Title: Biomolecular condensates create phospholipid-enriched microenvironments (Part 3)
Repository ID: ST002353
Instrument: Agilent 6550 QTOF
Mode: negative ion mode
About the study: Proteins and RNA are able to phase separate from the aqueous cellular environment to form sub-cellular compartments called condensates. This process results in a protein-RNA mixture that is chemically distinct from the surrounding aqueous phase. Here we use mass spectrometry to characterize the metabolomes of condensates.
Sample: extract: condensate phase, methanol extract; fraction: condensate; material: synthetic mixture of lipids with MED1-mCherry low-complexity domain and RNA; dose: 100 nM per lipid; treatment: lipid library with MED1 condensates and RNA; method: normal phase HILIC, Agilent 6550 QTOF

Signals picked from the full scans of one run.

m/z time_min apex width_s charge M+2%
655.168 9.36 3.0e4 10 - -
523.152 9.53 2.8e4 5 - -
575.145 9.55 3.2e4 7 - -
217.083 9.55 2.8e4 7 - -
283.053 9.55 2.3e4 5 - -
161.021 9.56 2.4e4 17 - -
176.935 9.58 3.2e4 12 - -
207.139 9.60 2.6e4 36 - -
185.057 9.60 2.4e4 12 - -
379.252 9.60 2.4e4 10 - -
157.123 9.60 2.2e4 9 - -
247.094 9.61 3.9e4 14 - -
344.039 9.61 3.0e4 13 - -
175.938 9.61 2.5e4 10 - -
94.994 9.61 2.4e4 14 - -
387.023 9.61 2.3e4 12 - -
171.139 9.61 2.1e4 12 - -
98.957 9.61 2.1e4 7 - -
131.036 9.63 3.1e4 16 - -
284.268 9.63 2.8e4 16 - -
323.021 9.63 2.8e4 10 - -
141.017 9.63 2.7e4 13 - -
241.217 9.63 2.6e4 15 - -
154.948 9.63 2.4e4 12 - -
293.891 9.63 2.1e4 7 - -
316.042 9.63 2.0e4 7 - -
405.158 9.63 2.0e4 8 - -
123.043 9.63 1.9e4 6 - -
252.015 9.65 3.8e4 18 - -
256.236 9.65 2.4e4 13 - -
190.035 9.65 2.2e4 12 - -
170.082 9.66 3.1e4 12 - -
186.974 9.66 2.8e4 19 - -
351.220 9.66 2.2e4 9 - -
333.036 9.66 1.9e4 4 - -
127.076 9.66 1.8e4 8 - -
341.004 9.68 1.9e4 8 - -
94.981 9.70 2.4e4 11 - -
618.186 9.71 2.8e4 5 - -
174.041 9.71 2.7e4 13 - -
144.547 9.76 3.6e4 13 - -
916.276 9.76 2.5e4 7 - -
350.065 9.78 3.8e4 13 - -
634.125 9.86 3.6e4 7 - -
635.113 9.88 3.5e4 8 - -
618.187 9.89 1.8e4 5 - -
432.027 9.89 1.5e4 5 - -
328.995 9.89 1.5e4 6 - -
237.049 9.89 1.5e4 4 - -
390.068 9.91 3.7e4 9 - -
74.025 9.91 3.0e4 11 - -
133.014 9.91 2.2e4 15 - -
194.989 9.93 1.6e4 9 - -
358.021 9.94 3.0e4 9 - -
154.948 9.94 2.3e4 15 - -
171.139 9.94 2.0e4 12 - -
220.989 9.94 1.9e4 12 - -
143.108 9.94 1.7e4 10 - -
244.988 9.94 1.4e4 10 - -
288.998 9.96 3.1e4 11 - -
365.063 9.96 2.8e4 14 - -
116.036 9.96 1.7e4 5 - -
170.083 9.98 3.4e4 13 - -
465.036 9.98 2.9e4 9 - -
284.268 9.98 2.6e4 16 - -
241.217 9.98 2.5e4 14 - -
379.252 9.98 2.4e4 12 - -
347.001 9.98 2.2e4 15 - -
404.063 9.98 2.2e4 11 - -
256.236 9.98 2.1e4 13 - -
127.077 9.98 1.9e4 11 - -
407.020 9.98 1.9e4 11 - -
170.992 9.98 1.6e4 10 - -
172.070 9.98 1.5e4 8 - -
174.041 9.99 3.2e4 16 - -
186.974 9.99 3.1e4 19 - -
141.017 9.99 2.7e4 17 - -
157.123 9.99 2.6e4 15 - -
433.012 9.99 2.4e4 13 - -
94.981 9.99 2.3e4 15 - -
61.988 9.99 2.2e4 13 - -
405.158 9.99 2.2e4 11 - -
161.021 9.99 2.2e4 15 - -
384.078 9.99 2.2e4 12 - -
138.986 9.99 2.2e4 16 - -
199.171 9.99 2.2e4 13 - -
351.220 9.99 2.1e4 10 - -
387.025 9.99 2.0e4 11 - -
612.207 9.99 1.8e4 9 - -
132.031 9.99 1.8e4 11 - -
118.993 9.99 1.8e4 9 - -
253.003 9.99 1.7e4 12 - -
274.076 9.99 1.7e4 10 - -
342.019 9.99 1.6e4 9 - -
294.179 9.99 1.6e4 7 - -
173.958 9.99 1.5e4 8 - -
131.035 10.01 2.8e4 17 - -
94.994 10.01 2.2e4 12 - -
190.035 10.01 2.2e4 13 - -
293.891 10.01 2.0e4 11 - -
157.000 10.01 1.5e4 9 - -
168.991 10.03 1.7e4 12 - -
294.890 10.03 1.6e4 5 - -
269.139 10.03 1.4e4 9 - -
169.017 10.04 4.0e4 148 - -
341.004 10.04 2.3e4 13 - -
252.915 10.08 2.9e4 15 - -
615.118 10.12 4.1e4 6 - -
919.228 10.14 3.3e4 5 - -
418.964 10.14 3.0e4 5 - -
156.023 10.29 3.8e4 4 - -
215.067 10.39 4.1e4 8 - -
262.069 10.39 4.0e4 6 - -
261.073 10.39 3.7e4 7 - -
130.944 10.39 3.4e4 5 - -
241.145 10.41 4.0e4 7 - -
392.010 10.41 3.8e4 6 - -
333.039 10.41 3.7e4 7 - -
117.019 10.42 3.5e4 7 - -
622.123 10.90 3.7e4 4 - -
244.954 11.00 2.6e4 13 - -
182.938 11.00 1.9e4 11 - -
242.904 11.02 3.9e4 18 - -
96.976 11.04 3.5e4 65 - -
318.884 11.04 3.4e4 17 - -
424.854 11.04 2.6e4 15 - -
260.914 11.04 2.0e4 11 - -
382.843 11.05 1.9e4 5 - -
264.907 11.07 2.5e4 17 - -
181.940 11.07 2.1e4 12 - -
174.953 11.09 4.0e4 90 - -
141.067 11.09 3.7e4 9 - -
564.794 11.09 2.3e4 12 - -
185.057 11.10 2.8e4 7 - -
190.965 11.10 1.7e4 8 - -
226.943 11.12 1.8e4 12 - -
482.825 11.15 3.2e4 22 - -
484.822 11.15 2.0e4 14 - -
285.914 11.17 2.9e4 22 - -
283.918 11.18 3.0e4 23 - -
480.829 11.18 2.6e4 20 - -
185.082 11.18 2.1e4 21 - -
344.881 11.23 3.0e4 24 - -
175.073 11.25 3.2e4 6 - -
224.948 11.25 2.4e4 20 - -
282.919 11.27 4.0e4 30 - -
236.916 11.27 2.1e4 9 - -
61.988 11.32 2.5e4 21 - -
561.032 11.35 2.5e4 16 - -
234.158 11.35 2.0e4 24 - -
141.017 11.37 3.2e4 109 - -
85.008 11.37 2.1e4 10 - -
236.916 11.38 2.1e4 4 - -
156.997 11.45 3.2e4 61 - -
162.984 11.48 2.6e4 40 - -
1034.991 11.48 2.4e4 36 - -
417.064 11.52 2.8e4 38 - -
222.952 11.53 2.6e4 20 - -
919.228 11.55 3.4e4 92 - -
144.990 11.55 2.7e4 40 - -
130.944 11.58 2.8e4 29 - -
203.946 11.63 3.9e4 69 - -
123.044 11.81 2.3e4 9 - -
169.017 11.86 2.5e4 13 - -
200.950 11.88 3.3e4 72 - -
115.921 11.93 4.1e4 134 - -
96.976 12.19 2.7e4 18 - -
96.976 12.51 2.6e4 16 - -
174.951 12.59 2.3e4 7 - -
185.082 12.89 2.4e4 13 - -
193.087 13.04 3.2e4 186 - -
370.062 13.10 2.9e4 69 - -
392.010 13.14 2.4e4 8 - -
352.052 13.27 3.0e4 197 - -
289.410 13.37 3.5e4 8 - -
340.001 13.40 4.0e4 267 - -
261.073 13.70 2.9e4 142 - -
207.139 13.85 2.4e4 13 - -
313.065 13.91 2.4e4 4 - -
117.019 14.74 2.6e4 9 - -
261.073 14.81 2.7e4 37 - -
117.019 14.94 2.7e4 15 - -
117.019 15.34 2.5e4 7 - -
487.050 15.62 2.9e4 127 - -
491.045 15.63 4.0e4 236 - -
154.949 15.70 2.7e4 21 - -
288.950 16.13 4.1e4 251 - -
207.139 16.18 2.8e4 22 - -
607.132 16.25 3.4e4 86 - -
185.083 16.26 3.1e4 37 - -
373.009 16.31 3.5e4 146 - -
484.879 16.54 3.1e4 52 - -
123.044 16.56 2.6e4 10 - -
379.909 16.69 2.6e4 38 - -
272.937 16.94 3.3e4 85 - -
123.044 17.04 2.9e4 41 - -
405.159 17.40 3.3e4 23 - -
103.920 17.40 8.6e3 8 - -
272.088 17.40 8.3e3 13 - -
161.021 17.42 9.8e3 13 - -
380.906 17.42 7.4e3 12 - -
340.999 17.44 9.8e3 18 - -
130.994 17.44 7.9e3 39 - -
351.914 17.44 7.4e3 15 - -
284.268 17.44 7.3e3 82 - -
337.900 17.44 6.9e3 10 - -
340.000 17.45 2.3e4 25 - -
453.998 17.45 2.1e4 19 1 -
170.083 17.45 1.7e4 17 - -
202.991 17.45 8.0e3 6 - -
277.146 17.45 7.7e3 36 - -
461.964 17.47 2.8e4 36 1 -
543.967 17.47 1.1e4 38 - -
174.041 17.47 1.0e4 14 - -
127.076 17.49 3.1e4 24 - -
129.019 17.49 8.2e3 23 - -
379.252 17.49 6.0e3 22 - -
325.168 17.50 1.3e4 29 - -
227.092 17.50 1.1e4 19 - -
426.000 17.50 5.8e3 16 - -
255.123 17.50 5.4e3 16 - -
270.989 17.50 5.2e3 5 - -
327.181 17.52 7.1e3 22 - -
214.969 17.52 5.0e3 16 - -
211.974 17.52 3.9e3 11 - -
467.140 17.54 3.1e4 17 1 17
497.151 17.54 2.7e4 25 1 17
210.932 17.54 2.3e4 17 - -
116.928 17.54 2.1e4 25 - -
276.940 17.54 1.2e4 11 - -
186.085 17.54 9.2e3 41 - -
294.890 17.54 7.1e3 20 - -
312.900 17.54 6.2e3 21 - -
211.097 17.54 5.4e3 11 - -
276.169 17.54 4.0e3 9 - -
293.891 17.55 8.4e3 26 - -
302.929 17.55 5.5e3 15 - -
414.885 17.55 5.2e3 10 - -
277.968 17.55 4.9e3 10 - -
213.149 17.55 4.6e3 11 - -
252.096 17.55 4.5e3 12 - -
281.175 17.55 4.3e3 7 - -
338.899 17.55 4.0e3 5 - -
511.166 17.55 3.9e3 7 - -
276.969 17.57 3.1e4 16 - -
115.921 17.57 2.0e4 100 - -
561.112 17.57 1.2e4 17 1 -
354.946 17.57 1.2e4 20 - -
288.909 17.57 9.1e3 17 - -
297.279 17.57 5.9e3 22 - -
308.999 17.57 5.2e3 11 - -
364.890 17.57 5.2e3 11 - -
272.885 17.57 4.3e3 9 - -
235.953 17.59 2.2e4 24 - -
359.045 17.59 2.2e4 20 1 -
286.912 17.59 2.0e4 18 - -
144.993 17.59 1.5e4 77 - -
130.945 17.59 1.3e4 89 - -
481.155 17.59 1.1e4 19 1 -
100.934 17.59 8.6e3 83 - -
281.248 17.59 5.1e3 11 - -
360.045 17.59 4.8e3 11 - -
352.858 17.59 4.5e3 9 - -
575.128 17.59 4.0e3 9 - -
287.911 17.59 4.0e3 6 - -
115.004 17.59 3.9e3 8 - -
273.937 17.59 3.7e3 7 - -
156.946 17.60 7.7e3 24 - -
311.902 17.60 6.8e3 19 - -
233.979 17.60 6.3e3 17 - -
545.117 17.60 6.2e3 12 - -
142.996 17.60 6.1e3 13 - -
236.106 17.60 5.7e3 15 - -
175.955 17.60 4.4e3 8 - -
281.137 17.60 4.4e3 12 - -
300.929 17.60 4.3e3 10 - -
543.102 17.60 4.3e3 5 - -
255.964 17.60 4.2e3 5 - -
372.867 17.60 3.8e3 8 - -
249.973 17.62 7.1e3 28 - -
72.993 17.62 7.1e3 21 - -
437.023 17.62 5.5e3 14 - -
234.979 17.62 5.0e3 11 - -
235.004 17.62 5.0e3 16 - -
324.921 17.62 4.7e3 16 - -
138.020 17.62 4.2e3 7 - -
368.963 17.64 8.7e3 21 - -
391.908 17.64 6.9e3 16 - -
430.835 17.64 4.8e3 12 - -
429.123 17.64 4.6e3 9 - -
199.010 17.64 4.2e3 6 - -
365.236 17.64 4.0e3 11 - -
313.931 17.65 2.6e4 21 - -
185.155 17.65 5.0e3 15 - -
415.109 17.67 7.5e3 27 - -
625.971 17.67 4.4e3 9 - -
235.134 17.68 4.8e3 11 - -
192.993 17.68 4.5e3 5 - -
168.989 17.70 1.3e4 7 - -
42.002 17.70 6.1e3 17 - -
131.073 17.70 4.6e3 12 - -
315.930 17.72 6.8e3 36 - -
373.062 17.72 5.5e3 18 - -
300.967 17.73 4.2e3 14 - -
336.050 17.75 1.8e4 98 - -
306.908 17.75 6.1e3 19 - -
183.004 17.75 4.9e3 21 - -
340.926 17.75 4.6e3 19 - -
96.977 17.78 2.9e4 106 - -
110.994 17.78 1.6e4 92 - -
195.066 17.78 1.0e4 83 - -
167.071 17.78 6.0e3 79 - -
247.996 17.80 4.3e3 20 - -
327.946 17.82 6.5e3 27 - -
142.997 17.82 6.1e3 6 - -
168.989 17.83 1.3e4 16 - -
261.010 17.83 4.3e3 10 - -
157.088 17.85 6.3e3 25 - -
297.170 17.85 6.2e3 29 - -
194.090 17.87 7.5e3 80 - -
358.994 17.87 5.0e3 11 - -
195.025 17.88 1.1e4 75 - -
185.155 17.88 4.8e3 8 - -
308.998 17.88 4.7e3 9 - -
194.989 17.90 1.3e4 91 - -
182.984 17.90 6.0e3 9 - -
250.148 17.90 5.8e3 74 - -
183.033 17.92 6.4e3 34 - -
129.092 17.92 5.5e3 29 - -
277.028 17.93 7.4e3 26 - -
235.098 17.93 4.9e3 25 - -
179.071 17.95 5.3e3 22 - -
655.420 17.97 7.8e3 80 - -
395.243 17.98 6.1e3 71 - -
219.103 18.00 7.4e3 83 - -
390.036 18.02 1.6e4 84 - -
277.027 18.02 7.6e3 72 - -
522.951 18.02 5.5e3 35 - -
439.032 18.03 3.4e4 78 - -
181.009 18.03 1.7e4 75 - -
213.038 18.03 1.6e4 87 - -
249.149 18.03 1.0e4 85 - -
422.996 18.03 8.9e3 74 - -
391.173 18.05 1.7e4 91 - -
358.946 18.05 1.5e4 76 - -
132.924 18.05 6.8e3 82 - -
83.011 18.07 8.1e3 79 - -
227.040 18.07 6.9e3 79 - -
208.142 18.07 5.6e3 37 - -
171.018 18.07 5.2e3 21 - -
143.022 18.08 4.1e4 90 - -
469.028 18.08 2.1e4 54 - -
340.994 18.08 1.4e4 78 - -
388.030 18.08 1.0e4 55 - -
551.031 18.08 7.5e3 47 - -
504.997 18.08 5.9e3 30 - -
157.087 18.08 5.0e3 6 - -
263.012 18.10 1.4e4 66 - -
190.999 18.10 9.3e3 78 - -
440.034 18.10 6.0e3 74 - -
521.035 18.11 1.6e4 62 - -
213.186 18.11 8.8e3 82 - -
268.978 18.11 8.3e3 74 - -
90.986 18.13 1.6e4 96 - -
251.129 18.15 3.6e4 152 - -
297.279 18.15 5.0e3 24 - -
369.192 18.16 7.1e3 45 - -
513.067 18.16 5.1e3 21 - -
280.966 18.16 4.6e3 6 - -
113.022 18.18 3.5e4 98 - -
44.997 18.18 1.7e4 96 - -
183.064 18.18 1.0e4 80 - -
225.024 18.18 7.0e3 47 - -
326.996 18.18 6.2e3 10 - -
209.004 18.18 4.4e3 8 - -
176.984 18.20 4.0e4 97 - -
127.001 18.20 2.3e4 79 - -
431.065 18.20 1.1e4 78 - -
440.948 18.20 9.3e3 65 - -
255.963 18.20 5.7e3 42 - -
418.967 18.21 7.6e3 74 - -
603.037 18.21 5.7e3 49 - -
418.032 18.21 5.2e3 9 - -
1034.991 18.25 3.4e4 129 - -
258.989 18.25 9.6e3 82 - -
375.178 18.25 6.7e3 75 - -
276.989 18.28 9.5e3 40 - -
265.109 18.30 1.2e4 81 - -
157.123 18.30 1.1e4 86 - -
115.076 18.30 6.0e3 31 - -
181.087 18.31 7.8e3 79 - -
326.992 18.31 6.0e3 10 - -
179.071 18.33 5.8e3 40 - -
336.964 18.35 1.3e4 83 - -
1035.993 18.35 7.3e3 28 - -
308.997 18.35 4.8e3 5 - -
236.141 18.38 1.8e4 98 - -
325.197 18.38 4.6e3 8 - -
349.063 18.40 3.1e4 117 - -
367.212 18.40 1.4e4 92 - -
